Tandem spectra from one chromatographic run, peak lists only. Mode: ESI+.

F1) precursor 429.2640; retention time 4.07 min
mz,intensity
128.0740,7
195.1317,9
203.0698,6
306.1329,7
355.1037,6
394.1986,6
408.2294,6
411.2351,6
412.2292,6
427.1456,8
427.1945,6
427.2613,9
427.7099,8
429.2609,100

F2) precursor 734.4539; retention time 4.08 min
mz,intensity
133.0877,17
177.1109,17
215.1279,100
216.1329,21
303.1780,20
347.2054,21
371.2684,13
377.2251,26
433.2547,13
480.8523,12
635.4256,12
699.4379,15
718.4330,18
734.4583,93

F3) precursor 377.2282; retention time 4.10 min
mz,intensity
121.0976,3
151.0227,3
179.1453,3
192.1063,3
199.1668,3
240.1132,4
259.1758,3
289.1749,4
332.2242,5
350.1647,3
375.2110,11
375.2756,4
375.3131,4
377.2281,100

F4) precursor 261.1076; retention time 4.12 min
mz,intensity
89.0583,9
147.0534,7
163.0024,10
167.0647,7
171.0996,7
175.0255,7
183.1348,8
185.1165,8
204.1030,8
215.0577,7
238.1140,7
240.1167,12
245.1630,8
261.1101,100

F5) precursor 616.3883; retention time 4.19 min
mz,intensity
133.0825,58
180.1012,85
212.9191,58
227.9235,42
229.1408,62
245.9346,100
247.9333,53
267.9415,97
288.9301,52
393.9688,65
475.9931,43
477.9869,55
540.0159,49
616.3823,60

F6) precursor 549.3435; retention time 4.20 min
mz,intensity
87.0425,11
199.1289,31
241.1677,11
271.1439,11
299.1754,37
300.1827,84
301.1852,31
331.2066,13
424.2532,12
425.2682,28
547.2285,10
547.2668,11
547.3154,23
549.3472,100

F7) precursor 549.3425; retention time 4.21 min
mz,intensity
87.0435,6
89.0568,7
133.0873,13
177.1112,6
199.1327,28
299.1761,33
300.1815,79
301.1834,12
425.2692,8
426.2773,8
547.2684,6
547.3173,10
547.3510,6
549.3433,100

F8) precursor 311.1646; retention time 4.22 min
mz,intensity
115.0543,19
151.0171,15
159.1121,12
163.0555,16
171.0120,100
172.0136,13
185.0266,92
187.0789,12
199.0414,47
213.0564,19
225.1093,15
231.0688,14
260.1065,14
309.1364,12

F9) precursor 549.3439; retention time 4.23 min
mz,intensity
83.0852,16
164.0756,7
199.1301,14
200.1586,6
225.1404,15
249.1187,7
299.1742,46
300.1811,74
301.1878,17
424.2575,8
426.2697,7
547.3063,11
547.3696,7
549.3469,100

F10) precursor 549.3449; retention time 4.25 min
mz,intensity
124.0790,8
133.0829,17
186.1266,8
215.1276,11
275.1122,7
299.1771,40
300.1806,83
301.1899,29
424.2474,12
426.2684,8
435.1674,7
501.1852,7
547.2607,8
549.3433,100

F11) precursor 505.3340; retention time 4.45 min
mz,intensity
81.0735,2
89.0582,3
124.0748,2
145.1028,2
159.1203,2
191.1435,2
339.2199,2
353.2564,2
464.8309,2
503.1271,3
503.1945,2
503.2859,2
503.3210,2
505.3373,100

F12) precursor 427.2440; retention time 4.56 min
mz,intensity
81.0712,8
101.0628,7
121.0291,7
142.0271,11
143.1050,8
200.0665,8
227.1369,8
329.1934,9
340.1336,9
397.1753,7
412.3262,21
425.1731,19
425.2043,9
427.2467,100

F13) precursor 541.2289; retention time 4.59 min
mz,intensity
81.0708,10
89.0583,17
133.0871,16
190.1206,8
201.1106,17
206.1319,9
225.1478,9
241.1206,12
361.1642,10
421.1815,16
423.2051,9
429.3095,11
539.2026,17
541.2255,100

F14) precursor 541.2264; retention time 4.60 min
mz,intensity
131.0814,19
155.1033,10
197.1251,8
201.1224,8
215.1266,10
217.1217,8
361.1558,12
371.2542,11
479.1400,9
481.2001,13
521.3408,10
539.1895,14
539.2274,10
541.2255,100

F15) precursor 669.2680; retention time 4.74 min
mz,intensity
105.0708,16
129.0719,16
133.0798,17
169.1007,14
187.1107,13
227.1421,15
361.4224,14
513.9484,13
549.2299,22
609.2400,15
621.8668,13
665.7554,14
667.3895,14
669.2728,100

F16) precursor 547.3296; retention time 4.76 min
mz,intensity
89.0600,13
133.0857,24
177.1085,11
197.1094,11
209.1736,10
255.1482,40
297.1677,10
317.1827,10
355.2521,11
362.2152,11
422.2434,60
423.2421,11
545.3233,19
547.3323,100

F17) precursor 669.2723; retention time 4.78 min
mz,intensity
89.0579,18
95.0832,19
143.0835,18
169.0985,12
177.1119,16
309.1412,12
440.2798,13
458.1635,14
527.1643,13
549.2334,18
605.8435,12
609.2530,18
610.2783,12
669.2745,100

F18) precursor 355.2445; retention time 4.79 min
mz,intensity
117.0709,8
125.0951,6
133.0806,6
153.0414,7
174.2032,7
185.0276,7
219.1781,9
281.6887,7
295.1454,7
324.1578,7
337.1783,9
337.2039,9
353.1869,7
355.2415,100

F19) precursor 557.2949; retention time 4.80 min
mz,intensity
117.0907,14
131.0717,27
151.1121,7
175.1339,14
177.1037,7
216.1171,7
289.1788,7
389.8006,9
435.2067,12
541.3879,12
554.3286,12
555.2411,23
555.3001,8
557.2948,100

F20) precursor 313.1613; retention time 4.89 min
mz,intensity
95.0841,8
111.9467,8
116.9816,7
136.0804,8
170.9581,7
175.1474,7
195.1324,9
209.1166,8
219.1364,8
235.0406,8
238.1030,11
311.1338,9
311.1815,23
313.1618,100

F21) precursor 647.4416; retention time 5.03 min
mz,intensity
89.0595,7
133.0852,7
171.1373,100
172.1406,12
177.1104,3
303.2119,1
507.2766,1
585.3749,1
629.4124,21
630.4134,8
631.4183,2
644.0096,1
647.4400,34

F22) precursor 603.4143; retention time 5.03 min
mz,intensity
89.0590,5
133.0855,7
171.1376,100
172.1413,8
173.1424,1
177.1128,3
303.2171,2
463.2514,1
585.3856,18
586.3911,4
603.4130,16

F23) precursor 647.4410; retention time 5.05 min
mz,intensity
89.0583,6
133.0851,7
171.1372,100
172.1410,10
173.1434,1
177.1118,5
215.1624,1
221.1341,1
303.2173,2
629.4114,20
630.4151,8
631.4177,1
647.4412,32

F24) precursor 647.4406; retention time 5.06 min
mz,intensity
89.0589,6
133.0854,7
171.1373,100
172.1413,10
177.1119,4
507.2807,1
629.4095,14
630.4193,3
631.4144,1
647.4407,20

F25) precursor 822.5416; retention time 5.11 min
mz,intensity
87.0411,3
89.0600,17
126.8338,2
133.0876,18
171.1372,100
172.1390,7
323.2531,3
583.4236,2
621.4089,2
779.3848,3
805.5121,7
806.5323,4
819.4381,4
822.5413,98

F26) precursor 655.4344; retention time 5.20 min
mz,intensity
98.9857,16
147.1186,15
149.1333,15
325.2515,46
326.2548,20
335.2356,10
343.1317,14
353.2480,26
357.1431,9
371.2567,100
372.2602,20
389.2687,80
390.2764,13
653.2746,16

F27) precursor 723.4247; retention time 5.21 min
mz,intensity
133.0873,3
199.1457,2
337.2471,3
355.2631,5
372.2654,3
373.2716,6
374.2728,4
395.2502,3
411.2495,100
412.2526,32
413.2650,32
414.2725,3
668.2849,2
721.4314,7

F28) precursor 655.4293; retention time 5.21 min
mz,intensity
98.9838,24
147.1153,18
325.2504,47
329.1906,13
343.1306,15
353.2444,19
357.1475,14
371.2573,100
372.2606,26
373.2714,13
389.2692,59
390.2728,23
653.2812,25
655.4368,16

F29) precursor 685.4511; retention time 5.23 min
mz,intensity
87.0430,6
121.1022,5
213.1620,6
325.2502,7
337.2512,10
353.2213,5
355.2626,100
356.2653,31
357.1541,9
357.2682,7
373.2747,72
374.2739,29
375.2820,7
391.1421,5

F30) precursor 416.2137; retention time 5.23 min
mz,intensity
85.0278,4
107.0868,4
112.0745,2
115.0539,3
119.0847,100
120.0886,15
135.0789,17
136.0814,7
281.1313,3
295.1115,2
355.2648,3
356.2619,2
409.1503,2
416.2122,3

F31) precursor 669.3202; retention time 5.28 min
mz,intensity
343.1300,10
355.2613,18
356.2659,7
357.1494,100
358.1475,24
373.2726,13
389.1954,7
489.3441,19
543.3539,7
569.3263,7
571.3472,22
572.3470,13
573.3582,9
669.3137,37

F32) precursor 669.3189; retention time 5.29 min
mz,intensity
121.1040,5
243.1554,4
290.6814,5
335.1586,5
357.1467,100
358.1518,16
359.1487,8
375.1558,5
489.3337,6
490.3453,9
571.3462,10
572.3450,9
590.3532,5
667.4328,6

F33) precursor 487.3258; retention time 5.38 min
mz,intensity
105.0685,9
121.1024,11
133.0993,15
243.1725,10
247.1685,30
248.1778,11
309.2089,13
353.2299,9
413.2580,14
425.1570,9
426.1477,13
444.1472,16
485.2773,14
487.3242,100

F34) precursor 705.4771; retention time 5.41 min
mz,intensity
105.0666,6
135.1172,7
195.1332,6
211.1497,9
221.1538,7
337.2564,13
339.2618,9
342.2138,9
357.2808,100
358.2803,42
371.1717,8
373.2758,9
375.2926,6
703.4191,10

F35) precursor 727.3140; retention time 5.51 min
mz,intensity
117.0675,8
131.0904,7
145.1012,6
183.1212,6
225.1614,12
285.1844,11
413.2659,9
605.2856,8
607.2792,7
665.3146,14
667.2880,13
669.3004,8
725.3336,100
727.3193,78

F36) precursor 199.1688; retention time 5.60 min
mz,intensity
132.9591,8
137.1275,6
172.0918,10
178.9955,9
185.0149,5
192.8654,4
199.1706,100

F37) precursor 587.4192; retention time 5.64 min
mz,intensity
89.0597,5
133.0849,5
177.1111,3
199.1688,100
200.1725,14
201.1774,1
221.1364,1
331.2494,2
569.3897,25
570.3936,6
571.3959,1
584.2776,4
585.2797,2
587.4207,18

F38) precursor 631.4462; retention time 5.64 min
mz,intensity
89.0593,4
133.0845,4
177.1133,1
199.1687,100
200.1727,14
201.1716,2
243.1919,1
265.1628,1
463.2500,2
613.4152,13
614.4216,4
631.4456,16

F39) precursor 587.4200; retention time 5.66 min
mz,intensity
89.0591,4
133.0855,5
177.1116,3
199.1685,100
200.1716,11
201.1739,1
243.1960,1
331.2458,2
569.3895,23
570.3934,8
571.3987,2
584.2723,3
585.2814,1
587.4193,20

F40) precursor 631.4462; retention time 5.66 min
mz,intensity
89.0590,7
133.0849,6
177.1113,2
199.1686,100
200.1725,12
221.1401,1
331.2466,1
613.4171,12
614.4241,3
615.4176,1
631.4470,14

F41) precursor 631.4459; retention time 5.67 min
mz,intensity
89.0594,4
133.0854,6
177.1117,3
199.1686,100
200.1727,12
201.1729,1
221.1363,1
331.2468,1
613.4161,14
614.4148,5
631.4445,15

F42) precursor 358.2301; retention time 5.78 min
mz,intensity
79.0525,12
81.0668,12
93.0683,16
95.0835,28
107.0840,18
109.1003,15
121.1021,46
122.1030,11
135.1145,20
149.1306,20
177.1619,100
178.1660,26
237.1858,7
297.2019,9

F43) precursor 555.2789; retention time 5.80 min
mz,intensity
101.9144,7
133.0979,13
145.0986,9
161.0926,7
177.1286,23
188.1015,14
199.1661,12
319.2257,8
473.3299,7
495.2599,30
497.2676,7
553.2548,11
553.3421,29
555.2781,100

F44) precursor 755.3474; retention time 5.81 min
mz,intensity
170.1095,7
453.2564,11
455.2395,12
513.2798,9
575.2892,7
635.3011,9
636.3223,6
693.3415,24
694.3506,6
695.3248,12
696.3190,8
753.3702,100
753.4963,11
755.3461,86

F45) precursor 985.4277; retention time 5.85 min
mz,intensity
187.1470,8
225.1473,8
363.2312,8
423.2540,14
685.3455,8
805.3582,8
865.3841,10
923.4285,9
925.3828,12
981.5050,9
981.5436,9
982.4276,10
983.4463,52
985.4335,100

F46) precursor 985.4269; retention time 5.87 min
mz,intensity
159.1195,9
167.0852,8
195.1181,8
303.2109,8
423.2476,12
623.3204,10
683.3596,8
803.3738,9
863.4023,9
925.3956,19
926.4069,8
981.4355,9
983.4448,53
985.4298,100

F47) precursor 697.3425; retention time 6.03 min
mz,intensity
121.0635,8
313.2499,7
395.2520,7
397.2379,7
455.2787,6
515.2964,7
517.2753,10
575.3149,18
577.2964,7
635.3434,20
636.3527,7
637.3246,19
695.3585,80
697.3444,100

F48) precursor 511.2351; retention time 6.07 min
mz,intensity
91.0592,4
133.0838,5
133.0991,4
177.1128,6
227.2116,5
378.1863,5
379.1898,5
380.1929,5
393.2095,14
451.2162,10
452.2226,11
453.2227,11
509.2620,10
511.2320,100

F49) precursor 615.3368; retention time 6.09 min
mz,intensity
89.0581,23
121.0678,16
121.0979,23
131.0834,18
133.0847,50
155.0972,20
186.1346,18
199.1225,17
199.1713,16
375.2521,37
492.2664,27
612.3101,100
613.1749,18
613.3201,40

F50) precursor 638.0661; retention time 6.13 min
mz,intensity
89.0588,97
133.0841,100
146.0934,23
177.1123,89
199.1248,23
210.1134,27
221.1378,44
232.1289,31
247.2008,22
291.2309,33
635.3318,30
635.3973,35
636.0776,46
636.4033,37

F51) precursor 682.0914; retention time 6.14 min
mz,intensity
89.0584,80
127.1447,21
133.0850,87
177.1110,71
210.1181,25
221.1409,28
247.2026,23
265.1645,22
291.2288,32
678.4539,21
678.9501,22
680.1009,43
680.4377,43
682.0865,100

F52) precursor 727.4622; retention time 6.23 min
mz,intensity
89.0585,30
133.0852,40
177.1117,21
199.1241,8
221.1382,15
227.1999,100
228.2033,11
243.1507,12
247.2049,10
265.1634,13
291.2304,12
724.9588,53
725.4608,40
725.9611,19

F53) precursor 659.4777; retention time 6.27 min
mz,intensity
87.0438,1
89.0591,7
133.0849,10
177.1111,5
221.1388,2
227.2000,100
228.2034,15
243.1516,1
265.1645,1
291.2289,1
463.2513,2
641.4476,10
642.4528,4
659.4780,17

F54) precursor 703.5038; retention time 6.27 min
mz,intensity
87.0432,2
89.0591,8
133.0854,11
177.1117,5
221.1371,2
227.2002,100
228.2031,16
229.2074,2
265.1644,1
291.2286,2
507.2766,2
685.4736,9
686.4772,3
703.5038,20

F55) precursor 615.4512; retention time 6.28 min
mz,intensity
89.0590,6
133.0850,8
177.1110,4
199.1245,1
221.1381,2
227.2000,100
228.2038,15
229.2067,1
243.1520,1
265.1627,1
597.4211,18
598.4242,6
599.4254,2
615.4514,21

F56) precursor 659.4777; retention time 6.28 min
mz,intensity
89.0590,7
133.0854,8
177.1116,5
221.1377,2
227.2002,100
228.2036,14
229.2062,1
265.1635,1
359.2776,1
463.2521,2
641.4474,11
642.4517,5
643.4534,1
659.4775,19

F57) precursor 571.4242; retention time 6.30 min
mz,intensity
89.0589,5
133.0850,5
177.1111,3
221.1391,1
227.2000,100
228.2035,15
229.2047,1
553.3955,13
554.3986,4
571.4240,8

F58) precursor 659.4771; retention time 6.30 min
mz,intensity
89.0593,7
133.0851,9
177.1109,4
221.1398,2
227.1999,100
228.2033,16
229.2039,1
291.2291,1
359.2823,1
463.2528,2
597.4235,1
641.4482,11
642.4499,3
659.4772,19

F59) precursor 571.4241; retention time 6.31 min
mz,intensity
89.0592,5
133.0851,6
177.1114,4
227.1998,100
228.2033,14
229.2045,2
359.2804,1
553.3948,18
554.3991,5
571.4249,9

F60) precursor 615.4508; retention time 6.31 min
mz,intensity
89.0589,5
133.0847,6
177.1112,3
221.1375,1
227.2000,100
228.2026,15
229.2067,1
419.2244,1
597.4207,14
598.4242,4
599.4288,1
615.4495,14

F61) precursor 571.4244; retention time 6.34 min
mz,intensity
89.0588,4
133.0852,7
177.1113,3
221.1363,1
227.2001,100
228.2035,16
229.2065,2
375.1988,1
553.3947,16
554.3972,6
571.4258,9

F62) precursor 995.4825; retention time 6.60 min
mz,intensity
131.0874,7
575.3394,7
636.3661,5
755.3898,11
815.4304,17
875.4543,9
876.4367,5
897.6058,7
935.4753,15
936.4505,7
939.5291,5
991.5166,7
993.5497,7
995.4881,100

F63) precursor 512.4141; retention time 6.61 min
mz,intensity
85.1000,17
89.0607,60
127.1468,23
133.0832,18
133.0998,18
177.1112,18
257.2486,18
327.2024,31
495.3900,100
496.3869,28
509.3171,21
509.9665,15
510.3162,21
512.4106,69

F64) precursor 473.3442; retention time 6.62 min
mz,intensity
87.0428,2
95.0865,5
117.0911,9
175.1301,10
177.1114,3
177.1621,2
204.1563,2
231.2093,3
233.1757,3
233.2305,3
257.2264,2
363.1852,2
455.3422,2
473.3446,100

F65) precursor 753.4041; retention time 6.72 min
mz,intensity
325.2736,7
453.2979,8
513.3185,10
573.3511,6
631.3781,8
633.3558,11
634.3657,7
691.3893,8
693.3837,19
694.3829,7
749.4670,17
750.4600,10
751.4205,26
753.4044,100

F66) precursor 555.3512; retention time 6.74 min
mz,intensity
89.0576,13
133.0853,14
135.1143,12
177.1084,14
227.2027,31
231.2108,22
253.2133,12
255.2310,54
439.3111,10
493.2682,14
552.2629,10
552.8677,10
553.2968,100
555.3451,90

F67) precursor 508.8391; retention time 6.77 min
mz,intensity
89.0581,24
133.0843,14
199.1245,6
211.2062,9
227.1995,16
254.1412,5
255.2304,100
256.2368,15
387.2527,8
447.2773,7
489.3303,4
506.3011,7
507.2976,31
508.8461,6

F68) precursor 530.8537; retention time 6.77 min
mz,intensity
89.0597,17
133.0852,21
149.0941,7
177.1089,13
221.1474,6
255.2309,100
256.2301,13
299.2759,6
353.2565,5
481.2717,7
523.3460,6
528.2937,8
529.3296,24
530.8585,6

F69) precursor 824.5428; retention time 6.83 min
mz,intensity
133.0861,1
255.2304,4
256.2365,3
257.2379,2
595.3292,2
820.5888,2
824.5440,100

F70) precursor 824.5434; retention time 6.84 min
mz,intensity
133.0862,1
255.2298,3
256.2349,3
595.3295,2
820.5931,3
821.5896,2
824.5439,100

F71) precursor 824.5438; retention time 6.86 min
mz,intensity
255.2310,4
256.2361,4
595.3287,3
820.5835,2
821.5942,1
824.5425,100

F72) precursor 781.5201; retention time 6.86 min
mz,intensity
779.5143,100
781.5210,10

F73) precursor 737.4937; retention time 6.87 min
mz,intensity
507.2766,1
735.4879,100
737.4944,11

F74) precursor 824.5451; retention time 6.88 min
mz,intensity
133.0865,2
255.2322,4
256.2325,3
595.3273,3
820.5952,3
821.5178,1
821.5916,2
824.5438,100

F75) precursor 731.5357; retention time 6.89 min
mz,intensity
89.0591,5
133.0854,6
177.1113,1
255.2317,100
256.2352,15
257.2367,1
507.2782,1
713.5066,7
714.5100,2
731.5353,19

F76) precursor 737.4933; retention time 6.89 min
mz,intensity
507.2789,1
735.4876,100
737.4938,10

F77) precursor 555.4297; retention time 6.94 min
mz,intensity
89.0581,1
133.0861,3
177.1120,2
255.2316,100
256.2353,16
257.2387,2
537.3982,16
538.4022,5
555.4292,7

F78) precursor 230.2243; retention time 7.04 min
mz,intensity
83.0854,61
85.0989,73
86.1034,48
89.0556,52
96.0887,66
97.1017,93
109.0993,59
117.0889,64
122.1011,48
132.0997,57
135.1179,100
157.1205,55
172.0884,73
173.0883,66

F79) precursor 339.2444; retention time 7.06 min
mz,intensity
89.0620,4
91.0532,5
97.1011,6
109.1024,7
155.0533,6
167.0314,6
223.2045,5
247.2028,6
293.2281,6
298.0213,10
320.1606,5
337.0891,5
337.1983,4
339.2480,100

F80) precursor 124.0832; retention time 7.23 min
mz,intensity
81.0703,5
83.0592,5
124.0861,100

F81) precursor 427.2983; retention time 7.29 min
mz,intensity
81.0667,98
85.0616,52
89.0581,78
107.0860,68
120.0771,56
137.1341,100
166.0435,68
166.0847,60
168.0786,62
174.1137,92
189.1633,64
209.1093,86
249.7178,84
425.2846,62

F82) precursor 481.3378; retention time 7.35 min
mz,intensity
80.0559,6
85.1032,4
87.0421,6
89.0607,11
131.0704,4
133.0838,23
155.0952,6
177.1133,9
178.1141,4
221.1418,4
283.2631,100
284.2651,22
284.8457,4
479.3344,16

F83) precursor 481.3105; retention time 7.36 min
mz,intensity
87.0414,3
89.0596,25
123.1189,3
133.0851,25
134.0902,3
177.1125,15
178.1158,3
221.1378,3
239.2350,3
269.2478,6
283.2629,100
284.2616,19
479.3324,18
481.3079,88

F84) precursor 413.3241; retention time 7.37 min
mz,intensity
76.0404,4
97.0957,11
119.0850,5
218.2092,4
235.2474,8
283.2547,4
293.1677,3
307.2661,4
310.3048,6
393.3284,4
394.3177,3
411.3280,5
411.3644,4
413.3210,100

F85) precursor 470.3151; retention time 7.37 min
mz,intensity
95.0846,12
109.1039,5
133.0807,12
135.1139,5
144.0749,12
177.1120,8
195.1221,8
221.1395,9
239.1513,6
283.2639,100
284.2628,24
358.7901,5
382.6667,7
470.3151,15

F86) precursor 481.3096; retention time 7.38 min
mz,intensity
89.0593,21
107.0691,3
133.0854,25
134.0879,3
177.1132,15
221.1358,3
239.2419,6
265.1638,3
283.2629,90
284.2695,15
285.2681,3
416.0608,3
479.3331,17
481.3060,100

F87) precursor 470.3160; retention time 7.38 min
mz,intensity
81.0715,5
89.0590,15
133.0855,13
166.0923,9
188.1047,6
219.2285,7
239.2361,10
265.2771,5
283.2159,6
283.2635,100
284.2682,15
313.1990,7
377.2123,9
470.3181,24

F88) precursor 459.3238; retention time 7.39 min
mz,intensity
85.1019,5
87.0433,4
89.0577,15
102.0670,5
133.0855,24
176.0992,4
177.1093,4
283.1757,4
283.2633,100
284.2680,17
285.2643,3
307.2641,5
387.8218,4
457.3474,33

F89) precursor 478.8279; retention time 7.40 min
mz,intensity
81.0673,4
89.0603,9
95.0836,3
102.0659,4
133.0849,23
139.1140,4
153.1258,3
177.1105,8
199.1725,3
239.2330,5
283.1725,4
283.2618,100
284.2621,7
435.3653,3

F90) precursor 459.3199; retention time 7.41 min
mz,intensity
85.1024,4
87.0451,5
89.0592,25
133.0830,23
177.1139,23
188.1022,4
221.1340,7
239.2191,6
283.2628,100
284.2674,25
307.2655,5
410.6522,5
443.3448,4
457.3533,35

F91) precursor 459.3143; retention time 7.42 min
mz,intensity
80.0566,6
89.0584,28
133.0872,16
175.0934,8
177.1104,8
210.1127,4
221.1124,5
221.1441,8
239.2326,5
283.2634,100
284.2603,21
307.2570,8
310.3071,4
457.3514,15

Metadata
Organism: Homo sapiens
MS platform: maXis impact HD
Study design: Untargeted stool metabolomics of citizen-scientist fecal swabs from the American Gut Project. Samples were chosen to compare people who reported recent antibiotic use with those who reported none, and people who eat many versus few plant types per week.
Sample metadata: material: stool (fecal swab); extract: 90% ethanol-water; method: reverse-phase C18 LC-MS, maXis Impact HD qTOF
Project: American Gut Phase 1 - Metabolomics
